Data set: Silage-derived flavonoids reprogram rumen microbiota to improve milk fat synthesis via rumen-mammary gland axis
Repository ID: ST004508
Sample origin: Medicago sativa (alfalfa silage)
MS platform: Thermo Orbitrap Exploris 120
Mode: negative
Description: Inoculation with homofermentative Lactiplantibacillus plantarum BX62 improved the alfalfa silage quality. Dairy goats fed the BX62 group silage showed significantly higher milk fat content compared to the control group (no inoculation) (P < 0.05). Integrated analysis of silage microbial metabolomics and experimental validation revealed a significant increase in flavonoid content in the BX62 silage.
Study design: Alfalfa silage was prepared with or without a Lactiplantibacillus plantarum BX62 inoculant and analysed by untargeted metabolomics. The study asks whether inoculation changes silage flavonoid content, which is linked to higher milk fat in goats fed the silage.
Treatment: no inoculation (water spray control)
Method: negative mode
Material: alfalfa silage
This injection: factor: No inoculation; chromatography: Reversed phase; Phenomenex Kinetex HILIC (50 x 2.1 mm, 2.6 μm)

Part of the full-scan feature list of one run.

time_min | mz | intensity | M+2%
4.12 | 468.325 | 5.4e6 | -
4.12 | 661.357 | 4.2e6 | -
4.12 | 542.272 | 3.7e6 | -
4.12 | 728.405 | 3.0e6 | -
4.12 | 969.969 | 2.4e6 | -
4.12 | 797.555 | 1.3e6 | -
4.12 | 881.433 | 1.1e6 | -
4.12 | 523.319 | 1.1e6 | -
4.13 | 195.138 | 6.7e6 | -
4.13 | 662.360 | 3.1e6 | -
4.13 | 381.227 | 2.4e6 | -
4.13 | 72.603 | 1.9e6 | -
4.13 | 571.339 | 1.2e6 | -
4.13 | 1013.493 | 1.2e6 | -
4.13 | 843.597 | 9.4e5 | -
4.13 | 577.372 | 9.3e5 | -
4.14 | 474.284 | 6.5e6 | -
4.14 | 793.399 | 5.8e6 | 19
4.14 | 249.149 | 5.1e6 | -
4.14 | 391.224 | 4.6e6 | -
4.14 | 377.208 | 3.5e6 | 35
4.14 | 473.216 | 1.5e6 | -
4.14 | 467.227 | 1.2e6 | -
4.14 | 662.859 | 1.2e6 | -
4.14 | 359.679 | 1.1e6 | -
4.14 | 551.384 | 9.5e5 | -
4.14 | 386.253 | 3.3e6 | -
4.14 | 599.297 | 1.2e6 | -
4.14 | 341.151 | 1.1e6 | -
4.14 | 445.279 | 1.1e6 | -
4.15 | 241.180 | 2.2e6 | -
4.15 | 896.442 | 2.0e6 | -
4.15 | 425.289 | 1.9e6 | -
4.15 | 372.230 | 1.7e6 | -
4.15 | 299.185 | 1.4e6 | -
4.15 | 335.221 | 1.2e6 | -
4.15 | 309.169 | 1.0e6 | -
4.16 | 553.409 | 7.8e6 | 9
4.16 | 529.366 | 4.3e6 | -
4.16 | 267.159 | 3.2e6 | -
4.16 | 376.211 | 2.6e6 | -
4.16 | 556.384 | 2.1e6 | -
4.16 | 311.091 | 1.9e6 | -
4.16 | 239.092 | 1.3e6 | -
4.16 | 583.419 | 1.2e6 | -
4.16 | 351.229 | 1.2e6 | -
4.16 | 725.445 | 1.1e6 | -
4.16 | 167.107 | 1.0e6 | -
4.16 | 489.357 | 6.5e6 | -
4.16 | 72.604 | 4.5e6 | -
4.16 | 295.190 | 4.2e6 | -
4.16 | 505.235 | 2.8e6 | -
4.16 | 499.252 | 2.2e6 | -
4.16 | 72.715 | 1.7e6 | -
4.16 | 439.268 | 1.6e6 | -
4.16 | 589.330 | 1.3e6 | -
4.16 | 483.240 | 1.0e6 | -
4.17 | 359.177 | 2.8e6 | -
4.17 | 135.008 | 1.3e6 | -
4.17 | 803.601 | 1.3e6 | -
4.17 | 396.274 | 1.2e6 | -
4.17 | 395.137 | 1.0e6 | -
4.17 | 889.447 | 9.5e5 | -
4.17 | 221.154 | 2.2e6 | -
4.17 | 253.143 | 2.0e6 | -
4.17 | 603.388 | 1.9e6 | -
4.17 | 271.190 | 1.8e6 | -
4.18 | 391.208 | 3.2e6 | -
4.18 | 236.105 | 2.5e6 | -
4.18 | 823.911 | 2.5e6 | -
4.18 | 367.164 | 1.3e6 | -
4.18 | 329.151 | 1.2e6 | -
4.18 | 1011.477 | 1.0e6 | -
4.18 | 409.131 | 9.6e5 | -
4.19 | 763.352 | 6.2e6 | -
4.19 | 453.178 | 2.0e6 | -
4.19 | 209.154 | 1.8e6 | -
4.19 | 641.402 | 1.8e6 | -
4.19 | 355.211 | 1.4e6 | -
4.19 | 233.154 | 1.2e6 | -
4.19 | 373.259 | 9.4e5 | -
4.19 | 605.404 | 1.5e6 | -
4.19 | 421.219 | 1.5e6 | -
4.19 | 223.169 | 1.5e6 | -
4.19 | 391.178 | 1.0e6 | -
4.19 | 779.402 | 9.9e5 | -
4.19 | 360.034 | 9.4e5 | -
4.20 | 735.393 | 5.7e6 | -
4.20 | 339.180 | 3.8e6 | -
4.20 | 197.117 | 2.6e6 | -
4.20 | 643.417 | 2.1e6 | -
4.20 | 1027.466 | 1.6e6 | -
4.20 | 513.232 | 1.4e6 | -
4.20 | 743.391 | 1.1e6 | -
4.20 | 134.894 | 1.1e6 | -
4.21 | 374.217 | 4.2e6 | -
4.21 | 520.742 | 3.4e6 | -
4.21 | 372.201 | 2.0e6 | -
4.21 | 351.216 | 1.9e6 | -
4.21 | 283.041 | 1.8e6 | -
